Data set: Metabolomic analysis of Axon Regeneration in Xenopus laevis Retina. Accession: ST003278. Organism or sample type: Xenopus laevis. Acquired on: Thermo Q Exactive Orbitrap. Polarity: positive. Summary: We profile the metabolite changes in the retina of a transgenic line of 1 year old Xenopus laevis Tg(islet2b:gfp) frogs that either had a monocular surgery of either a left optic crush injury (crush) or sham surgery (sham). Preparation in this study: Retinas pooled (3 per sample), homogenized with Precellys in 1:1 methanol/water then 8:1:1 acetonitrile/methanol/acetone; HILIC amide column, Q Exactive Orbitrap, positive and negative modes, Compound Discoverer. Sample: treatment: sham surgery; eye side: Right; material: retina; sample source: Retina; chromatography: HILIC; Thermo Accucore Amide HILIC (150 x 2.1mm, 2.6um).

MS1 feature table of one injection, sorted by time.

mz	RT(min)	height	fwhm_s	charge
300.3253	0.06	8.0e5	4	1
263.0883	0.06	7.7e5	4	1
83.0609	0.06	7.1e5	4	-
118.1227	0.06	5.9e5	4	1
203.1751	0.06	4.8e5	4	-
146.9801	0.06	4.4e5	4	-
261.1302	0.06	3.9e5	4	-
273.1665	0.06	3.8e5	4	-
87.1003	0.06	3.8e5	4	-
217.1043	0.06	3.8e5	4	-
153.1384	0.06	3.6e5	4	-
116.1071	0.06	3.4e5	4	-
100.1124	0.06	3.2e5	4	-
277.1134	0.06	3.0e5	4	1
296.2941	0.06	3.0e5	4	-
119.1180	0.06	2.6e5	4	-
79.9902	0.06	2.6e5	4	-
312.2889	0.06	2.3e5	4	-
318.2784	0.06	2.3e5	4	1
270.2785	0.06	2.2e5	4	-
155.1442	0.06	2.1e5	4	-
69.0454	0.06	2.0e5	4	-
132.1018	0.06	2.0e5	4	-
95.0608	0.06	1.9e5	4	-
81.0452	0.06	1.8e5	4	-
158.1537	0.06	1.5e5	4	-
89.1159	0.06	1.4e5	7	-
127.1229	0.06	1.4e5	4	-
279.0835	0.06	1.3e5	4	-
215.1249	0.06	1.3e5	4	-
553.3125	0.06	1.3e5	4	1
129.1386	0.06	1.3e5	4	-
314.3045	0.06	1.3e5	4	-
172.1692	0.06	1.2e5	4	-
587.2734	0.06	1.2e5	4	-
122.0964	0.06	1.2e5	4	-
597.3385	0.06	1.2e5	4	1
183.1619	0.06	1.2e5	4	-
330.3147	0.06	1.1e5	4	-
365.1563	0.06	1.1e5	4	-
108.0810	0.06	1.1e5	4	-
123.0791	0.06	1.1e5	4	-
409.1825	0.06	1.1e5	4	-
144.1381	0.06	1.1e5	4	-
186.1849	0.06	1.1e5	4	-
94.0655	0.06	1.0e5	4	-
631.2996	0.06	1.0e5	4	1
302.2836	0.06	1.0e5	4	-
101.1077	0.06	1.0e5	5	-
251.1847	0.06	1.0e5	4	-
160.1330	0.06	9.8e4	4	-
641.3646	0.06	9.8e4	4	-
136.1119	0.06	9.8e4	4	-
280.2993	0.06	9.7e4	5	-
150.1275	0.06	9.7e4	4	-
254.2837	0.06	9.6e4	4	-
543.2475	0.06	9.3e4	4	-
97.0764	0.06	8.9e4	4	-
284.3392	0.06	8.9e4	4	-
116.1435	0.06	8.7e4	4	-
228.2318	0.06	8.6e4	4	-
371.0913	0.06	8.6e4	4	-
321.1302	0.06	8.5e4	4	-
453.2084	0.06	8.5e4	4	-
509.2865	0.06	8.2e4	4	-
155.1540	0.06	7.7e4	4	-
200.2005	0.06	7.5e4	4	-
719.3517	0.06	7.5e4	4	-
685.3907	0.06	7.2e4	4	-
165.1384	0.06	6.9e4	5	-
255.1560	0.06	6.9e4	4	-
234.2040	0.06	6.9e4	4	-
610.3700	0.20	8.5e5	4	1
488.3568	0.20	8.4e5	4	1
305.1562	0.20	8.4e5	4	1
346.3095	0.20	8.3e5	4	1
118.0863	0.20	8.3e5	4	-
233.2007	0.20	8.0e5	4	1
522.3178	0.20	7.8e5	4	1
273.1665	0.20	7.7e5	4	1
102.1280	0.20	7.6e5	4	-
125.1072	0.20	7.4e5	4	-
620.4352	0.20	7.3e5	4	1
103.0949	0.20	7.3e5	4	-
296.2940	0.20	7.2e5	3	-
261.1302	0.20	7.1e5	4	-
69.0453	0.20	6.9e5	4	-
217.1042	0.20	6.6e5	4	-
100.1123	0.20	6.5e5	4	1
277.1134	0.20	6.2e5	4	1
654.3962	0.20	6.2e5	4	1
328.2321	0.20	5.8e5	4	1
698.4222	0.20	5.7e5	4	1
318.2784	0.20	5.6e5	4	1
337.1455	0.20	5.5e5	4	1
95.0607	0.20	5.5e5	4	-
153.1383	0.20	5.4e5	4	-
312.2889	0.20	5.4e5	4	-
349.1823	0.20	5.2e5	4	1
240.1799	0.20	5.0e5	4	1
664.4613	0.20	4.7e5	4	1
444.3307	0.20	4.6e5	4	-
116.1070	0.20	4.6e5	4	-
478.2917	0.20	4.6e5	4	1
132.1017	0.20	4.3e5	4	-
139.1227	0.20	4.3e5	4	-
228.2681	0.20	4.3e5	4	1
270.2785	0.20	4.3e5	4	-
119.1179	0.20	4.2e5	4	-
123.0791	0.20	4.2e5	4	-
146.9800	0.20	4.1e5	4	-
393.2083	0.20	3.9e5	4	-
493.3123	0.20	3.9e5	4	1
111.0918	0.20	3.8e5	4	-
326.3773	0.20	3.7e5	4	1
472.3621	0.20	3.6e5	4	1
155.1442	0.20	3.6e5	4	-
210.1331	0.20	3.5e5	4	-
313.1977	0.20	3.5e5	4	-
141.1383	0.20	3.5e5	4	-
372.2582	0.20	3.4e5	4	-
87.0921	0.20	3.4e5	4	-
302.2835	0.20	3.3e5	3	-
708.4875	0.20	3.2e5	4	1
215.1250	0.20	3.2e5	4	-
114.1278	0.20	2.9e5	4	-
597.3383	0.20	2.9e5	4	-
212.1487	0.20	2.8e5	4	-
331.2082	0.20	2.8e5	4	1
553.3123	0.20	2.8e5	4	-
516.3883	0.20	2.8e5	4	1
158.1537	0.20	2.8e5	4	-
183.1619	0.20	2.7e5	4	-
506.3230	0.20	2.7e5	4	1
348.3252	0.20	2.7e5	4	-
587.2733	0.20	2.7e5	4	1
365.1564	0.20	2.7e5	4	-
742.4482	0.20	2.6e5	4	-
641.3646	0.20	2.6e5	4	-
314.3044	0.20	2.6e5	4	-
130.1589	0.20	2.6e5	4	-
336.2734	0.20	2.6e5	4	-
449.2859	0.20	2.6e5	4	-
208.1175	0.20	2.6e5	4	-
537.3386	0.20	2.6e5	4	1
330.3146	0.20	2.5e5	4	-
296.2424	0.20	2.5e5	4	-
527.2732	0.20	2.5e5	4	1
250.2007	0.20	2.5e5	4	-
97.0763	0.20	2.4e5	4	-
462.2970	0.20	2.4e5	4	-
366.2912	0.20	2.4e5	4	-
520.3313	0.20	2.3e5	4	-
101.1076	0.20	2.3e5	4	-
129.1385	0.20	2.3e5	6	-
368.4240	0.20	2.3e5	4	1
409.1824	0.20	2.3e5	4	-
631.2994	0.20	2.3e5	4	1
108.0809	0.20	2.2e5	7	-
150.1275	0.20	2.2e5	5	-
371.0914	0.20	2.2e5	4	-
543.2470	0.20	2.2e5	6	-
242.2836	0.20	2.1e5	4	-
345.2301	0.20	2.1e5	4	-
270.3148	0.20	2.0e5	4	-
195.1223	0.20	2.0e5	4	-
581.3646	0.20	2.0e5	4	1
571.2995	0.20	2.0e5	4	-
321.1301	0.20	1.9e5	5	-
74.0718	0.20	1.9e5	6	-
173.0781	0.20	1.9e5	6	-
675.3253	0.20	1.8e5	4	-
428.3359	0.20	1.8e5	4	-
434.2657	0.20	1.8e5	4	-
453.2084	0.20	1.8e5	4	-
495.0892	0.20	1.8e5	4	-
483.2470	0.20	1.8e5	4	1
786.4747	0.20	1.8e5	4	1
156.0418	0.20	1.8e5	6	-
509.2865	0.20	1.8e5	6	-
205.1907	0.20	1.8e5	6	-
550.3491	0.20	1.7e5	4	-
251.1848	0.20	1.7e5	4	-
268.2112	0.20	1.7e5	4	-
374.3406	0.20	1.7e5	4	-
313.3203	0.20	1.7e5	4	-
312.3617	0.20	1.7e5	4	-
115.1230	0.20	1.6e5	4	-
122.0964	0.20	1.6e5	6	-
615.3256	0.20	1.6e5	4	1
752.5141	0.20	1.6e5	4	1
140.0679	0.20	1.6e5	7	-
560.4142	0.20	1.6e5	4	1
416.2844	0.20	1.6e5	4	-
387.0861	0.20	1.5e5	4	-
481.2605	0.20	1.5e5	4	-
400.3046	0.20	1.5e5	4	-
144.1380	0.20	1.5e5	6	-
127.1229	0.20	1.5e5	4	-
116.1434	0.20	1.5e5	7	-
91.0545	0.20	1.5e5	4	-
338.2598	0.20	1.5e5	4	1
172.1692	0.20	1.5e5	6	-
222.1695	0.20	1.4e5	4	-
433.2825	0.20	1.4e5	4	-
155.1539	0.20	1.3e5	4	-
280.1901	0.20	1.3e5	5	-
74.0956	0.20	1.3e5	4	-
148.0965	0.20	1.3e5	5	-
659.3515	0.20	1.3e5	4	-
214.2160	0.20	1.3e5	7	-
405.2601	0.20	1.2e5	4	-
625.3904	0.20	1.2e5	4	1
258.2782	0.20	1.2e5	4	-
90.0917	0.20	1.2e5	4	-
477.3086	0.20	1.2e5	4	-
497.2342	0.20	1.2e5	4	-
271.2738	0.20	1.2e5	6	-
285.2894	0.20	1.2e5	6	-
594.3750	0.20	1.1e5	4	1
179.0348	0.20	1.1e5	7	-
71.0820	0.20	1.1e5	4	-
669.4161	0.20	1.1e5	4	-
405.0523	0.20	1.1e5	3	-
117.1023	0.20	1.0e5	7	-
350.1660	0.20	1.0e5	4	-
389.2499	0.20	9.9e4	4	-
106.0864	0.20	9.9e4	4	-
511.0843	0.20	9.8e4	4	-
120.0808	0.20	9.7e4	5	-
604.4403	0.20	9.3e4	4	-
299.3052	0.20	8.8e4	7	-
439.2211	0.20	8.8e4	6	-
796.5406	0.20	8.7e4	4	-
197.2089	0.20	8.5e4	4	-
474.2906	0.20	8.1e4	4	-
309.2456	0.20	7.9e4	4	-
744.4449	0.20	7.9e4	4	-
202.1797	0.20	7.7e4	4	-
550.6273	0.20	7.6e4	4	-
388.3927	0.20	7.6e4	4	-
590.4249	0.20	7.4e4	4	-
114.0662	0.20	7.2e4	4	-
578.4151	0.20	7.2e4	4	-
368.2883	0.20	7.2e4	4	-
526.4299	0.20	7.2e4	4	-
86.0967	0.40	4.6e5	3	-
102.0915	0.40	4.2e5	7	-
88.1123	0.40	1.6e5	3	-
282.3149	0.41	8.3e5	4	1
83.0608	0.41	8.0e5	3	1
300.3253	0.41	6.9e5	4	1
144.9819	0.41	5.2e5	4	-
263.0882	0.41	5.1e5	4	1
360.3613	0.41	4.6e5	10	1
118.1227	0.41	4.3e5	4	1
203.1750	0.41	4.0e5	4	1
353.1442	0.41	3.7e5	9	1
87.1002	0.41	3.5e5	5	-
79.9902	0.41	3.3e5	4	-
233.2006	0.41	3.0e5	9	1
273.1665	0.41	3.0e5	4	1
116.1071	0.41	2.7e5	4	-
261.1301	0.41	2.6e5	8	1
217.1042	0.41	2.6e5	4	-
346.3095	0.41	2.6e5	4	1
146.9801	0.41	2.5e5	4	-
296.2940	0.41	2.4e5	4	1
153.1383	0.41	2.4e5	4	-
118.0863	0.41	2.4e5	4	1
100.1123	0.41	2.2e5	7	-
228.2681	0.41	2.0e5	4	-
119.1179	0.41	2.0e5	4	-
277.1134	0.41	2.0e5	4	1
69.0454	0.41	1.9e5	3	-
318.2783	0.41	1.8e5	4	1
312.2888	0.41	1.8e5	4	1
270.2785	0.41	1.7e5	4	-
132.1018	0.41	1.7e5	4	-
337.1453	0.41	1.6e5	9	1
155.1442	0.41	1.5e5	5	-
313.1975	0.41	1.5e5	9	-
141.1383	0.41	1.4e5	9	-
81.0452	0.41	1.4e5	3	-
215.1249	0.41	1.3e5	4	-
89.1159	0.41	1.2e5	5	-
210.1331	0.41	1.1e5	4	-
331.2080	0.41	1.1e5	9	1
95.0607	0.41	1.1e5	3	-
94.0655	0.41	1.1e5	6	-
314.3044	0.41	1.1e5	3	-
330.3146	0.41	1.0e5	4	-
158.1537	0.41	1.0e5	4	-
242.2836	0.41	1.0e5	4	1
365.1562	0.41	1.0e5	4	1
114.1278	0.41	1.0e5	9	-
127.1229	0.41	9.3e4	4	-
251.1846	0.41	9.2e4	9	-
108.0810	0.41	9.1e4	4	-
348.3251	0.41	9.1e4	5	1
172.1692	0.41	9.0e4	4	-
597.3383	0.41	8.9e4	4	1
129.1385	0.41	8.4e4	5	-
104.1089	0.41	8.4e4	9	-
302.2835	0.41	8.3e4	5	-
123.0790	0.41	8.3e4	8	-
101.1076	0.41	7.9e4	3	-
136.1119	0.41	7.8e4	5	-
587.2730	0.41	7.8e4	4	1
255.1561	0.41	7.8e4	5	-
254.2836	0.41	7.7e4	5	-
280.2992	0.41	7.6e4	6	-
150.1275	0.41	7.5e4	5	-
553.3121	0.41	7.4e4	4	-
409.1822	0.41	7.4e4	5	-
160.1329	0.41	7.4e4	6	-
208.1175	0.41	7.3e4	5	-
321.1301	0.41	7.1e4	8	-
631.2994	0.41	7.1e4	4	-
144.1380	0.41	6.9e4	4	-
371.0913	0.41	6.8e4	4	1
155.1540	0.41	6.8e4	4	-
106.0653	0.41	6.8e4	7	-
344.2268	0.43	7.3e5	8	1
388.2528	0.43	6.5e5	9	1
566.3437	0.43	6.1e5	9	1
300.2007	0.43	5.9e5	9	1
532.3828	0.43	5.7e5	9	1
576.4088	0.43	5.2e5	9	1
432.2790	0.43	4.9e5	9	1
610.3697	0.43	4.5e5	15	1
256.1746	0.43	4.1e5	8	1
654.3958	0.43	4.0e5	9	1
488.3566	0.43	4.0e5	9	1
620.4349	0.43	4.0e5	15	1
125.1072	0.43	3.9e5	8	1
318.2912	0.43	3.7e5	8	1
522.3176	0.43	3.6e5	9	1
102.1279	0.43	3.4e5	4	-
305.1561	0.43	3.4e5	8	1
664.4610	0.43	3.0e5	9	1
476.3051	0.43	2.8e5	9	1
444.3305	0.43	2.6e5	8	1
308.2422	0.43	2.6e5	8	1
349.1821	0.43	2.4e5	9	1
393.2082	0.43	2.2e5	9	1
196.2055	0.43	2.1e5	18	1
139.1227	0.43	2.1e5	8	-
328.2320	0.43	2.0e5	8	1
182.1899	0.43	2.0e5	15	1
478.2916	0.43	2.0e5	9	1
708.4871	0.43	1.8e5	9	-
742.4480	0.43	1.6e5	9	1
111.0918	0.43	1.4e5	8	-
493.3121	0.43	1.4e5	8	1
437.2343	0.43	1.4e5	9	1
520.3312	0.43	1.4e5	14	-
326.3771	0.43	1.3e5	8	1
472.3619	0.43	1.2e5	8	-
130.1588	0.43	1.1e5	15	-
336.2733	0.43	1.1e5	8	-
506.3229	0.43	1.1e5	8	-
212.1487	0.43	1.1e5	8	-
481.2605	0.43	1.0e5	8	-
527.2730	0.43	1.0e5	9	1
786.4743	0.43	1.0e5	9	1
239.1482	0.43	9.9e4	4	-
699.4253	0.43	9.6e4	13	-
700.4176	0.43	9.0e4	9	-
537.3382	0.43	8.9e4	9	1
278.2318	0.43	8.8e4	4	-
368.4240	0.43	8.6e4	8	1
483.2469	0.43	8.3e4	8	1
428.3358	0.43	8.2e4	8	-
564.3572	0.43	7.4e4	9	-
366.2911	0.43	7.1e4	9	1
97.0763	0.43	7.0e4	8	-
400.3045	0.43	7.0e4	8	-
326.2526	0.43	6.9e4	9	-
449.2860	0.43	6.9e4	8	1
625.3902	0.43	6.9e4	8	-
462.2966	0.43	6.8e4	8	1
698.4219	0.48	2.3e5	15	-
87.0920	0.48	1.4e5	4	-
372.2581	0.48	1.2e5	8	1
516.3879	0.48	8.5e4	8	1
284.3237	0.48	8.4e4	9	-
416.2841	0.48	7.8e4	9	1
115.1229	0.48	7.5e4	8	-
146.1172	0.50	4.1e5	4	-
324.1502	0.50	3.4e5	8	1
240.1798	0.50	2.5e5	8	1
280.0959	0.50	2.2e5	4	-
203.1749	0.50	1.9e5	4	-
296.2423	0.50	1.7e5	8	1
119.1179	0.50	1.1e5	4	-
250.2006	0.50	1.0e5	8	-
195.1222	0.50	9.7e4	4	-
284.3398	0.50	8.0e4	9	-
283.3180	0.50	7.6e4	4	-
